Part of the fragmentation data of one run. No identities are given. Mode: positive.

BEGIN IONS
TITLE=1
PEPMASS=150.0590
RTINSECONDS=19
136.015 999
110.035 445
107.072 172
61.012 163
108.083 150
135.033 120
91.056 102
87.027 63
102.039 55
80.994 53
END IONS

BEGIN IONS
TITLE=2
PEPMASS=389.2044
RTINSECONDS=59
389.202 999
188.072 143
146.093 95
370.149 66
371.193 56
149.021 49
146.060 43
252.135 39
272.121 37
344.181 32
192.062 30
END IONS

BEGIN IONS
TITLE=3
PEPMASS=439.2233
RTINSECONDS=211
316.155 999
437.237 670
439.225 258
243.125 248
242.117 181
317.159 162
298.145 105
124.076 100
244.131 86
302.141 45
267.123 42
138.094 36
END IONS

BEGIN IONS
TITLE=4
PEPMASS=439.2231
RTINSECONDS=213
316.155 999
439.223 308
243.125 243
317.158 174
437.232 150
124.074 120
242.117 103
244.129 85
298.144 68
138.091 65
209.080 63
267.122 60
279.117 41
251.125 39
253.142 37
299.142 36
302.141 32
181.084 31
END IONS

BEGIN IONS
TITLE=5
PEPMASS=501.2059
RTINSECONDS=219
483.194 999
484.196 357
248.076 298
274.090 244
222.059 234
485.201 149
501.206 138
424.158 136
366.151 133
272.074 125
402.227 125
202.069 122
441.182 122
352.139 117
327.131 115
378.157 111
437.190 99
176.054 89
END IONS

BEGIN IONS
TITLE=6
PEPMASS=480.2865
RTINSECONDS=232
480.286 999
450.276 136
288.160 133
257.166 50
286.192 48
451.279 47
478.269 47
432.263 27
289.164 25
418.288 15
258.153 13
133.070 12
274.192 12
448.261 11
449.268 11
217.136 10
191.118 10
287.194 8
END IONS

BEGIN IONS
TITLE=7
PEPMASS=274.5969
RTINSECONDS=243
155.002 999
153.049 282
111.996 244
156.998 235
205.081 148
130.006 145
152.108 136
72.045 84
233.076 74
112.022 73
129.022 65
177.050 60
190.069 58
113.993 57
156.005 53
122.060 50
132.004 40
232.091 37
END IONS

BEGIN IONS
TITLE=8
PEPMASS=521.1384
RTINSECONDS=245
321.139 999
339.150 784
296.108 699
278.097 458
153.049 277
155.002 256
478.096 253
322.140 177
322.087 156
521.138 154
276.118 153
279.083 151
365.129 141
340.153 137
185.093 122
349.134 115
155.065 112
297.111 105
END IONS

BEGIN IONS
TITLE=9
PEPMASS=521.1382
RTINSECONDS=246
321.139 999
339.150 783
296.108 683
278.097 511
153.049 310
155.002 272
478.096 244
322.140 176
322.087 163
521.138 147
276.117 145
279.083 143
365.129 138
340.152 131
185.093 129
155.065 126
349.134 109
297.111 106
END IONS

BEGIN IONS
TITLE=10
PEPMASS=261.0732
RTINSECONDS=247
155.001 999
156.999 271
111.996 234
185.093 217
130.007 168
112.022 158
205.080 137
113.993 100
156.004 93
153.049 82
96.082 65
142.088 65
122.061 57
129.022 53
132.003 50
251.086 45
177.050 45
233.076 41
END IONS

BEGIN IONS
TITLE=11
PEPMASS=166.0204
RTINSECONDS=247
166.021 999
137.018 836
134.047 611
138.024 240
80.051 156
133.039 133
123.081 117
84.961 90
108.046 87
107.039 75
105.044 64
135.053 60
111.015 58
149.060 42
91.056 42
120.080 42
END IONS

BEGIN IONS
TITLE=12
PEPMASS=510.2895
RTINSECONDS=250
412.322 999
510.290 543
413.326 319
430.334 294
128.071 111
431.335 76
267.122 59
394.311 57
255.214 44
414.330 39
490.360 34
414.272 30
END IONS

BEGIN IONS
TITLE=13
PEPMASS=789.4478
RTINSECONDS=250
789.447 999
786.423 8
223.094 6
510.292 5
415.198 5
123.043 5
END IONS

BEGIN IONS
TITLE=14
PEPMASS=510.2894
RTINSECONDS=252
412.322 999
510.287 529
430.331 389
413.326 296
267.120 287
180.103 277
490.352 226
209.082 170
265.106 148
389.178 141
431.335 141
414.330 140
494.289 137
161.134 129
251.132 129
368.170 125
165.088 118
394.314 117
END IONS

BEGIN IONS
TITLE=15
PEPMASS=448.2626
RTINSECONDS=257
236.037 999
446.083 713
165.013 590
211.055 507
413.103 341
205.071 321
89.060 264
133.087 238
370.084 219
136.077 210
233.070 197
277.098 193
177.113 174
237.040 165
262.125 149
425.225 146
193.044 146
414.102 142
END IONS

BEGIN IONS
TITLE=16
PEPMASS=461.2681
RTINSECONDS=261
89.061 999
133.087 872
177.113 553
180.105 342
87.046 172
255.123 166
137.061 158
181.084 157
195.100 155
338.159 140
144.079 135
103.042 133
124.083 132
237.112 125
236.034 119
339.173 115
123.043 99
155.102 98
END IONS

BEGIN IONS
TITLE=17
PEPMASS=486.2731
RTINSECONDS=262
361.189 999
196.110 524
182.094 314
362.191 226
360.180 207
486.274 160
178.100 141
484.300 86
197.114 73
110.072 72
164.084 65
180.104 59
327.159 55
343.178 49
184.108 48
359.173 44
166.088 40
466.292 38
END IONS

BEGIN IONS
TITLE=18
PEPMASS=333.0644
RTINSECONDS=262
257.130 999
285.125 372
229.135 277
207.115 257
243.114 215
192.104 172
138.092 161
210.114 158
258.131 126
179.118 107
214.123 88
190.090 82
212.108 82
242.106 75
180.104 72
179.086 60
211.115 60
175.090 59
END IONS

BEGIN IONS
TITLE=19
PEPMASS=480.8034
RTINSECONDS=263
133.087 999
358.191 861
89.061 848
177.113 529
460.310 472
359.192 200
144.078 191
461.315 179
290.189 161
166.089 143
361.188 121
221.140 119
479.249 109
360.185 108
180.104 91
124.078 79
102.069 76
287.151 69
END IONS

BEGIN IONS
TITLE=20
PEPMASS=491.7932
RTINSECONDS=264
396.329 999
89.061 786
133.087 535
177.113 423
398.341 350
166.089 259
394.313 247
144.078 226
123.043 225
197.079 217
262.125 217
209.079 209
181.085 206
414.341 197
397.332 187
180.102 179
287.147 128
211.093 118
END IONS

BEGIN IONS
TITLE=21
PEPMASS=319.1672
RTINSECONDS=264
148.077 999
166.087 601
194.083 507
134.061 205
176.072 205
149.081 130
106.066 78
135.068 66
124.077 63
136.077 51
195.087 51
167.091 44
132.082 42
END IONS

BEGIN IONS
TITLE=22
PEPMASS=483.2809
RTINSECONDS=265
361.189 999
196.110 359
182.093 338
464.293 137
362.193 127
178.098 125
274.194 125
345.147 112
290.188 106
349.141 103
180.102 98
168.067 89
358.191 87
89.061 78
133.086 76
138.093 72
359.194 52
177.114 51
END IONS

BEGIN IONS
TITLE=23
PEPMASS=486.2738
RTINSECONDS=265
361.189 999
196.109 416
182.092 320
486.275 293
362.191 273
274.192 188
345.148 154
464.296 121
180.104 100
191.108 92
349.140 81
484.306 75
178.098 75
138.092 72
168.067 70
197.114 60
145.102 51
184.110 50
END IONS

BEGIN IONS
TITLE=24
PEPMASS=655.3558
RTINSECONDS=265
655.354 999
133.087 154
89.061 114
652.345 109
652.849 94
341.147 53
464.293 48
177.115 38
653.349 37
180.107 32
437.238 31
375.206 28
195.124 25
155.068 24
199.100 23
525.292 22
87.046 21
113.061 21
END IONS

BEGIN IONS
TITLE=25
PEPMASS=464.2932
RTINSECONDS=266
464.293 999
272.167 202
462.278 73
257.167 67
286.193 41
273.170 40
191.111 26
133.077 15
145.102 14
258.170 13
274.190 11
287.196 9
185.109 7
246.152 6
END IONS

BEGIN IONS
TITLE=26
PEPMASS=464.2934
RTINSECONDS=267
464.293 999
272.167 270
257.167 88
462.278 79
273.170 55
286.193 45
191.111 35
145.102 21
274.191 18
133.077 16
258.170 15
185.109 13
96.082 13
287.197 10
246.150 9
END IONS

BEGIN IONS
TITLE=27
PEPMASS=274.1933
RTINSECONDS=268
274.193 999
191.119 210
257.166 181
185.109 128
272.178 104
202.136 92
258.170 38
133.077 30
192.122 28
217.134 26
200.120 21
203.139 17
186.111 17
211.123 16
119.063 15
228.149 12
82.066 10
147.092 10
END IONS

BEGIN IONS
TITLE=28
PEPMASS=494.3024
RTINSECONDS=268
474.360 999
475.364 279
128.071 117
396.328 97
476.368 62
464.293 37
274.195 36
END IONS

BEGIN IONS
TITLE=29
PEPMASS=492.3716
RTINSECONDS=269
474.361 999
475.364 369
128.072 134
476.367 58
END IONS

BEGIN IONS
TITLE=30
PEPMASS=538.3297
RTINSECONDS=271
133.088 999
89.061 988
102.069 377
124.081 337
177.113 305
80.056 238
73.030 183
87.045 148
131.071 108
155.100 107
146.096 107
535.293 86
134.090 70
295.152 65
464.291 63
209.079 62
180.107 59
90.064 50
END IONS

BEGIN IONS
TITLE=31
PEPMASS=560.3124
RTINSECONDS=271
560.312 999
557.305 33
133.087 30
557.801 29
89.061 25
177.114 22
144.077 19
558.306 14
166.090 14
180.104 10
209.081 8
464.294 7
255.123 7
197.081 7
415.153 6
134.089 6
181.084 5
277.102 5
END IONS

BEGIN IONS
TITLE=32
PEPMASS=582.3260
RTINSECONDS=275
582.326 999
133.087 483
89.061 312
124.082 147
177.113 129
102.069 110
80.056 51
155.100 42
73.030 41
87.046 40
134.090 38
146.094 33
579.320 30
221.141 23
131.072 23
144.079 22
460.261 19
579.825 19
END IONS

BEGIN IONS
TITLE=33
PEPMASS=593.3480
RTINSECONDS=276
343.168 999
344.171 227
591.321 162
466.237 98
467.243 88
133.088 50
345.175 34
89.061 30
177.113 30
END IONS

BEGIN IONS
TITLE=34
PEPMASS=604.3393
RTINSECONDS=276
604.339 999
133.088 64
177.113 38
89.061 37
601.329 29
601.835 24
144.078 15
602.327 15
464.221 12
102.070 12
180.105 9
240.106 9
124.083 8
166.089 7
137.059 7
221.141 7
602.831 7
462.205 7
END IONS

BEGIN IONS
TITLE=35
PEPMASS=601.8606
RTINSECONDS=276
133.087 999
89.061 541
177.115 482
102.069 242
124.081 234
144.078 166
166.092 163
188.104 116
123.042 94
155.100 88
311.152 88
221.140 86
123.082 84
313.167 73
267.121 73
97.066 67
80.055 64
180.104 63
END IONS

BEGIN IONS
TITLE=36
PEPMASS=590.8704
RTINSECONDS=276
343.168 999
344.171 204
466.236 94
467.244 78
345.174 34
END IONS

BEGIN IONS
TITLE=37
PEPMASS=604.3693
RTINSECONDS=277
133.087 999
89.061 713
177.114 288
102.069 278
124.083 207
155.101 148
146.095 112
73.030 98
87.046 93
134.090 70
80.055 64
464.221 61
111.076 58
131.072 54
601.333 50
303.139 45
303.170 43
221.140 41
END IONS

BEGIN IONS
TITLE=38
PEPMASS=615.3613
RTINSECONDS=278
133.087 999
89.061 602
177.114 530
365.151 378
613.304 328
144.079 307
166.092 226
221.139 180
490.231 123
102.069 105
188.104 101
134.089 92
366.153 87
178.117 72
265.168 67
90.065 66
325.159 66
611.834 61
END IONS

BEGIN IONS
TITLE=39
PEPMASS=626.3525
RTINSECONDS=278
626.353 999
623.036 966
624.038 247
541.013 111
133.087 92
89.061 61
177.115 49
623.341 43
622.034 37
559.022 34
478.998 31
END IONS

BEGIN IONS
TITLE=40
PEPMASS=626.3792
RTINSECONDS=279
623.037 999
624.038 262
133.088 236
89.061 147
541.014 123
177.114 91
102.069 76
124.082 66
146.095 41
622.032 40
87.046 35
540.010 35
478.997 33
80.056 31
END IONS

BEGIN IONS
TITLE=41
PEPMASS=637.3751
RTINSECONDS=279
133.087 999
89.062 694
177.114 550
144.078 411
166.091 286
634.344 174
221.143 162
188.107 100
180.102 85
131.070 79
134.090 77
210.119 76
102.068 73
124.082 70
178.117 67
633.844 63
80.056 62
155.099 59
END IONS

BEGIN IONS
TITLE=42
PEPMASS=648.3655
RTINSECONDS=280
648.366 999
133.088 48
177.115 38
89.061 36
645.359 35
144.079 29
645.864 21
166.090 19
221.140 14
329.157 10
343.165 9
646.366 8
188.104 8
303.172 7
180.105 7
591.317 6
178.119 6
629.268 6
END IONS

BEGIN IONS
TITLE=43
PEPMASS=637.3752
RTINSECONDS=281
133.087 999
89.061 529
177.115 491
144.078 425
180.103 214
333.179 206
166.092 195
327.171 134
221.140 132
634.343 111
155.102 107
301.157 100
134.091 95
257.165 91
635.296 89
123.045 88
343.171 87
271.117 84
END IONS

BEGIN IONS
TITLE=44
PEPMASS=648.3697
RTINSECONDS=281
648.366 999
133.087 483
89.061 303
177.114 205
124.082 141
102.068 140
155.101 58
80.056 54
146.095 50
87.045 49
645.355 44
327.171 38
144.079 37
73.030 34
180.103 33
221.140 32
131.072 31
117.092 23
END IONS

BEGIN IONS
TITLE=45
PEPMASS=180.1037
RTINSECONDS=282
120.082 999
121.090 699
180.104 228
106.067 178
107.074 99
162.092 93
122.093 67
123.083 50
END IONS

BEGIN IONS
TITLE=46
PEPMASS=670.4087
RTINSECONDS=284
133.087 999
89.061 640
177.114 360
102.069 298
124.082 277
80.055 141
155.100 131
146.095 105
87.046 72
667.367 70
134.091 68
221.141 68
397.188 64
667.879 57
327.173 55
430.335 54
90.065 52
369.189 49
END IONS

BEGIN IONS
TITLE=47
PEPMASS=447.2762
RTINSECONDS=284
430.335 999
431.339 295
128.072 141
432.341 34
END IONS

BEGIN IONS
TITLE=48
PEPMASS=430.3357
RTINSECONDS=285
430.336 999
128.072 212
161.135 51
273.223 34
255.213 30
100.077 29
156.104 18
140.109 17
129.075 17
412.327 15
180.103 11
256.220 10
162.137 9
147.118 9
274.230 8
413.325 7
110.062 7
123.083 6
END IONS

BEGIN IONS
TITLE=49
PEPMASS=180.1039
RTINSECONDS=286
120.083 999
121.090 707
180.104 242
106.067 215
107.074 80
162.093 75
122.093 44
134.098 33
END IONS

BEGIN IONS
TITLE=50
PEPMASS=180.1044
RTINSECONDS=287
120.083 999
121.090 584
180.105 158
106.067 153
162.094 82
107.074 81
122.093 68
123.081 45
END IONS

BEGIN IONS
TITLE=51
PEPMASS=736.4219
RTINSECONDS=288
736.422 999
133.088 225
177.114 125
89.061 120
124.082 70
144.080 43
102.070 35
733.912 33
155.101 32
733.413 30
180.105 27
166.093 25
430.335 23
146.096 23
435.192 22
303.174 20
188.105 20
87.047 19
END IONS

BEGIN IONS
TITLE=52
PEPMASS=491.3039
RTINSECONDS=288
89.061 999
133.088 931
73.030 322
124.082 301
102.070 239
177.114 228
472.346 191
87.046 178
80.056 165
90.065 97
396.325 93
144.080 83
367.133 77
180.103 72
146.095 71
134.090 66
414.343 56
113.063 54
END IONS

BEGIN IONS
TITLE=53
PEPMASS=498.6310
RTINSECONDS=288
133.088 999
89.061 874
177.115 540
496.603 295
144.079 248
124.083 240
102.070 238
496.250 202
73.030 198
437.239 184
80.056 177
345.148 168
496.941 165
393.216 158
166.091 149
87.046 137
481.269 133
146.096 114
END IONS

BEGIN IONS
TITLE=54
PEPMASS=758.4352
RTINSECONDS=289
758.435 999
133.088 80
89.061 58
177.114 39
144.079 39
755.423 38
166.093 33
755.927 19
155.102 11
124.084 11
345.154 10
180.105 10
221.145 10
756.441 9
188.106 8
197.082 8
403.203 7
113.061 7
END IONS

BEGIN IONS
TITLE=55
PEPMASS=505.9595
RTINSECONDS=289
133.088 999
89.061 903
177.115 479
102.069 374
124.083 358
144.079 152
87.046 149
146.096 122
73.030 117
166.091 115
80.056 104
221.143 96
155.103 87
131.073 77
174.076 68
180.104 54
503.275 49
113.062 47
END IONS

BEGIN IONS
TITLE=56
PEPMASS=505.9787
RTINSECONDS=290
133.088 999
89.061 904
102.069 347
124.082 290
80.056 289
177.114 269
73.029 222
87.046 143
144.079 85
134.091 71
131.072 65
178.118 64
90.063 62
221.140 58
146.096 56
155.102 55
111.075 49
166.091 45
END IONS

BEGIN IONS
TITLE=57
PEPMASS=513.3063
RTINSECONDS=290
133.088 999
89.061 914
177.115 528
396.330 466
494.299 437
102.069 281
511.277 274
511.613 264
124.083 238
353.182 235
414.341 217
397.333 155
87.046 148
437.240 137
80.056 133
294.140 124
166.092 118
349.187 110
END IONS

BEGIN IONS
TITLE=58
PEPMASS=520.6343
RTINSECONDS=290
133.088 999
89.061 565
177.115 434
124.082 228
102.070 227
144.078 194
73.030 147
166.091 126
221.140 98
134.090 74
80.056 66
131.072 66
146.094 58
117.094 57
90.065 57
175.099 56
87.045 51
188.105 47
END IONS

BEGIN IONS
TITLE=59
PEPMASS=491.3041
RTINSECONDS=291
133.088 999
89.061 598
392.299 539
124.082 325
472.344 304
180.103 300
102.069 281
73.031 229
177.114 223
209.082 201
410.313 190
137.061 185
97.066 153
393.301 153
489.336 150
396.331 149
123.043 148
121.103 138
END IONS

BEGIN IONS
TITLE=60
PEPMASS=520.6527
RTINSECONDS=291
89.061 999
133.087 934
102.069 358
177.114 343
73.029 284
124.082 280
80.056 219
87.046 136
146.095 83
134.091 70
144.079 69
166.091 56
155.100 49
90.065 46
111.074 44
131.072 44
221.141 42
178.116 35
END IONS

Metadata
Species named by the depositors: Homo sapiens
MS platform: maXis
This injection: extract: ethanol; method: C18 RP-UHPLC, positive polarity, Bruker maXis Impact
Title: CIAO C18-LC-MS/MS Positive Polarity
Tags: fecal, plasma, food
